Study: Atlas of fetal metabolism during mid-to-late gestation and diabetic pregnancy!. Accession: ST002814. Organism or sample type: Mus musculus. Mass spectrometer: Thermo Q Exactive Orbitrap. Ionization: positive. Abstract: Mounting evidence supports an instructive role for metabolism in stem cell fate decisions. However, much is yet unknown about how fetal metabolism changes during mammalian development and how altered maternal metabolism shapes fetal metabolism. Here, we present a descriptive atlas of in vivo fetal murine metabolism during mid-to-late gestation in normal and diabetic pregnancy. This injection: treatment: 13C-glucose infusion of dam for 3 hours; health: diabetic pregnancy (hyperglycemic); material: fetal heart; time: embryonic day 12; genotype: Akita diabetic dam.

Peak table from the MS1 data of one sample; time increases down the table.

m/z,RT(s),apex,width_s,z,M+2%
326.093,403,3.1e4,19,-,-
209.081,403,3.1e4,16,-,-
485.176,403,2.7e4,12,-,-
186.123,403,2.5e4,19,-,-
469.214,403,2.2e4,19,-,-
596.074,403,2.1e4,13,-,-
365.205,403,2.0e4,32,-,-
120.050,406,2.3e5,15,-,-
212.059,406,2.1e5,19,-,-
212.105,406,2.1e5,31,-,-
120.030,406,1.8e5,19,-,-
212.126,406,1.6e5,35,-,-
148.096,406,1.4e5,41,-,-
208.078,406,1.2e5,25,-,-
120.062,406,1.1e5,16,-,-
164.029,406,1.0e5,16,-,-
771.209,406,7.7e4,19,1,42
310.112,406,6.3e4,22,-,-
120.060,406,6.2e4,19,-,-
278.018,406,6.0e4,19,-,-
246.180,406,5.3e4,19,-,-
205.118,406,4.6e4,22,-,-
521.206,406,4.1e4,16,-,-
120.083,406,3.8e4,22,-,-
209.068,406,3.7e4,29,-,-
120.055,406,3.6e4,19,-,-
236.103,406,3.5e4,19,-,-
219.097,406,3.4e4,25,-,-
120.058,406,3.3e4,19,-,-
218.044,406,2.8e4,25,-,-
257.266,406,1.6e4,16,-,-
236.072,410,1.7e5,15,-,-
444.149,410,1.4e5,15,-,-
234.096,410,1.2e5,25,-,-
249.036,410,1.2e5,15,-,-
193.094,410,1.2e5,35,-,-
358.196,410,1.1e5,19,-,-
330.138,410,9.9e4,19,-,-
237.076,410,8.6e4,15,-,-
245.074,410,7.7e4,12,-,-
312.115,410,7.6e4,12,-,-
142.047,410,6.9e4,22,-,-
212.109,410,6.6e4,47,-,-
405.067,410,6.6e4,12,-,-
240.117,410,5.9e4,22,-,-
237.106,410,5.8e4,19,-,-
202.068,410,5.3e4,32,-,-
382.199,410,4.8e4,19,-,-
274.186,410,4.6e4,15,-,-
219.026,410,4.5e4,28,-,-
235.100,410,4.5e4,22,-,-
212.111,410,4.5e4,22,-,-
212.120,410,3.7e4,25,-,-
260.171,410,3.0e4,22,-,-
174.076,410,2.7e4,25,-,-
252.047,410,2.6e4,12,-,-
190.049,410,2.5e4,32,-,-
198.042,410,2.4e4,12,-,-
180.159,410,1.9e4,22,-,-
224.128,410,1.7e4,28,-,-
210.097,413,1.9e5,31,-,-
120.052,413,1.7e5,19,-,-
120.100,413,1.7e5,22,-,-
120.081,413,1.7e5,12,-,-
120.061,413,1.3e5,22,-,-
219.047,413,1.0e5,12,-,-
401.213,413,9.6e4,22,-,-
120.032,413,8.9e4,22,-,-
223.091,413,7.7e4,19,-,-
121.063,413,7.6e4,22,-,-
162.076,413,7.0e4,41,-,-
360.149,413,4.9e4,12,-,-
474.160,413,4.2e4,12,-,-
502.143,413,4.0e4,12,-,-
346.105,413,4.0e4,31,-,-
378.079,413,3.9e4,12,-,-
345.187,413,3.6e4,16,-,-
189.086,413,3.1e4,32,-,-
207.124,413,2.1e4,28,-,-
141.113,413,2.0e4,28,-,-
174.112,413,2.0e4,22,-,-
383.085,416,2.3e5,28,-,-
212.130,416,1.8e5,28,-,-
90.055,416,1.5e5,28,-,-
398.032,416,1.2e5,25,-,-
146.165,416,1.1e5,73,-,-
338.181,416,8.4e4,19,-,-
294.117,416,8.1e4,15,-,-
314.145,416,7.9e4,84,-,-
251.123,416,5.4e4,15,-,-
300.137,416,4.3e4,15,-,-
290.153,416,4.2e4,25,-,-
233.112,416,3.7e4,22,-,-
495.108,419,2.0e5,12,-,-
280.091,419,1.8e5,28,-,-
192.159,419,1.4e5,37,-,-
332.090,419,1.2e5,25,-,-
523.046,419,1.2e5,12,-,-
284.079,419,1.0e5,16,-,-
219.133,419,9.4e4,22,-,-
